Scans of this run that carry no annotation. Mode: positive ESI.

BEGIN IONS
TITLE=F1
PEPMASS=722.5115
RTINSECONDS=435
108.087 2
109.098 2
141.166 2
155.075 2
155.149 2
177.090 1
241.253 1
292.195 2
327.196 1
332.319 1
337.095 1
365.143 2
381.256 1
396.309 1
442.383 2
467.351 1
491.937 2
544.404 1
589.939 1
607.633 2
657.516 1
678.377 1
681.399 2
701.527 5
702.521 3
705.429 1
718.484 1
718.558 6
719.390 1
719.461 2
719.555 5
720.570 2
722.508 100
END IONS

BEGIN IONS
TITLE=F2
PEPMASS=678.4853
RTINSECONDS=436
135.126 2
307.263 2
337.104 25
338.106 5
365.134 46
366.139 12
657.510 3
658.505 2
674.530 4
675.531 6
676.535 3
678.483 100
END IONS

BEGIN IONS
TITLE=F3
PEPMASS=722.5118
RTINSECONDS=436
125.059 8
166.083 8
198.224 8
224.044 9
229.140 8
243.212 8
271.092 8
297.257 9
307.249 10
337.096 12
365.128 7
366.153 11
378.235 8
381.111 27
435.050 9
497.731 8
507.259 8
609.344 8
665.396 8
701.358 8
701.516 6
702.515 6
718.554 7
719.568 13
720.459 13
722.508 100
END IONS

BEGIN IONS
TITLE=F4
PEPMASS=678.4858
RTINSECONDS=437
279.234 5
337.101 54
338.110 13
365.134 100
366.138 33
454.364 4
471.218 5
674.529 6
675.541 6
678.481 60
END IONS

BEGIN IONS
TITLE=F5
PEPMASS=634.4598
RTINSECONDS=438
117.089 5
133.086 5
134.092 5
179.061 5
212.122 6
217.164 4
227.162 5
235.205 6
310.078 5
317.197 5
326.187 4
333.161 5
337.099 6
339.117 5
369.153 7
375.307 5
417.340 5
441.263 6
443.353 5
467.252 5
473.405 5
496.202 5
498.219 5
518.302 4
537.332 5
573.640 5
597.424 4
598.420 5
614.469 6
631.499 9
632.411 4
634.456 100
END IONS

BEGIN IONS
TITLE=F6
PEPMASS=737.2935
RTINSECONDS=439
123.119 6
141.121 8
168.023 6
177.087 6
178.075 6
186.124 6
204.085 7
215.013 7
217.155 7
232.072 15
250.089 6
257.157 6
265.162 6
276.150 6
277.095 6
281.181 7
332.180 6
338.107 6
377.203 6
381.222 7
384.188 9
397.199 7
418.356 8
465.217 7
467.325 9
493.349 7
551.378 8
595.278 7
649.325 8
733.421 7
733.516 6
734.418 7
735.434 9
735.481 9
735.516 22
737.293 100
END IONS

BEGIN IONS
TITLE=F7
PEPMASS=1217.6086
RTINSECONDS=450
105.035 2
129.052 2
177.088 3
178.095 2
183.098 2
201.108 2
255.153 1
273.170 2
377.196 1
379.226 1
401.224 1
402.218 2
495.253 2
496.277 1
546.246 1
599.276 3
641.316 3
642.324 2
695.363 1
745.332 2
746.341 2
841.413 3
842.422 2
895.449 2
896.157 1
896.478 1
897.470 1
945.443 3
946.445 2
1000.483 2
1212.649 2
1213.657 6
1214.354 1
1214.655 2
1215.682 1
1217.608 100
END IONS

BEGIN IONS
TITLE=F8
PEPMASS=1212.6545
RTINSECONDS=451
101.054 15
105.034 45
111.042 16
169.110 18
177.093 20
178.097 29
183.099 14
195.115 13
201.110 35
202.117 13
218.108 16
256.165 15
273.168 28
293.132 15
339.194 17
377.194 21
401.217 65
402.220 21
435.324 16
449.251 14
454.398 15
455.271 14
473.280 20
511.257 15
544.233 14
597.290 22
601.330 15
602.310 20
603.315 27
745.335 27
799.408 15
841.429 16
882.550 16
895.468 20
999.482 20
1212.648 100
END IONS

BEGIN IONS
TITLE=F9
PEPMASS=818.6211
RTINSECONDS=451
141.164 5
157.082 4
175.103 5
195.118 4
213.145 5
227.132 4
241.939 4
243.063 4
247.078 4
247.169 8
257.224 4
284.991 5
299.300 10
314.167 4
315.133 5
329.297 5
337.106 5
365.132 7
386.218 6
425.286 8
442.366 6
445.118 5
477.280 5
502.052 5
503.848 5
563.354 5
565.881 4
625.434 4
645.405 4
669.784 5
692.253 5
735.488 5
801.587 13
802.580 13
803.580 6
818.617 100
END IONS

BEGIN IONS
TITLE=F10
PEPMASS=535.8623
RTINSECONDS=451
97.102 9
111.113 7
127.075 9
141.114 8
203.144 7
207.137 8
247.244 10
270.013 8
275.156 7
295.966 9
309.277 70
310.279 34
325.196 7
341.258 7
365.119 8
392.740 9
447.318 8
453.176 11
457.280 7
457.344 11
481.337 8
484.338 7
510.165 7
511.028 8
524.876 40
525.374 13
525.871 13
526.368 13
527.350 25
527.541 8
527.848 16
532.888 7
533.383 45
533.885 30
535.864 100
END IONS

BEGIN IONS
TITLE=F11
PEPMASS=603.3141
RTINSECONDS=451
107.081 7
119.089 7
133.091 7
142.935 8
151.034 7
152.118 7
157.047 9
167.982 7
199.140 8
213.116 7
235.086 8
257.180 8
265.102 7
283.258 8
285.162 7
288.972 8
291.193 7
321.290 7
329.152 7
344.144 7
346.198 9
365.134 20
366.137 7
379.198 8
427.338 7
439.327 7
442.805 7
483.367 10
499.357 9
522.457 7
562.048 7
580.403 7
582.455 8
589.389 7
601.406 15
603.312 100
END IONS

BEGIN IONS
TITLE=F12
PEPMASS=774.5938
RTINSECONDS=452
133.084 9
135.100 5
141.112 4
165.085 4
171.115 4
195.140 4
205.141 4
259.090 5
262.116 4
265.177 5
269.154 5
270.156 4
301.146 4
315.179 6
317.233 4
337.104 5
353.224 4
359.334 5
365.139 4
384.821 5
427.157 5
457.270 4
459.278 4
484.277 4
534.302 5
555.295 5
597.443 4
678.489 5
706.819 5
733.397 5
757.383 5
757.565 24
758.571 4
759.589 5
771.559 4
774.595 100
END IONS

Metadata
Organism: Homo sapiens
Instrument: maXis
Study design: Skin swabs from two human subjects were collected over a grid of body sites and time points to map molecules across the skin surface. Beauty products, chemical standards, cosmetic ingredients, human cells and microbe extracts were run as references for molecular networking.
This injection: material: skin swab
Study: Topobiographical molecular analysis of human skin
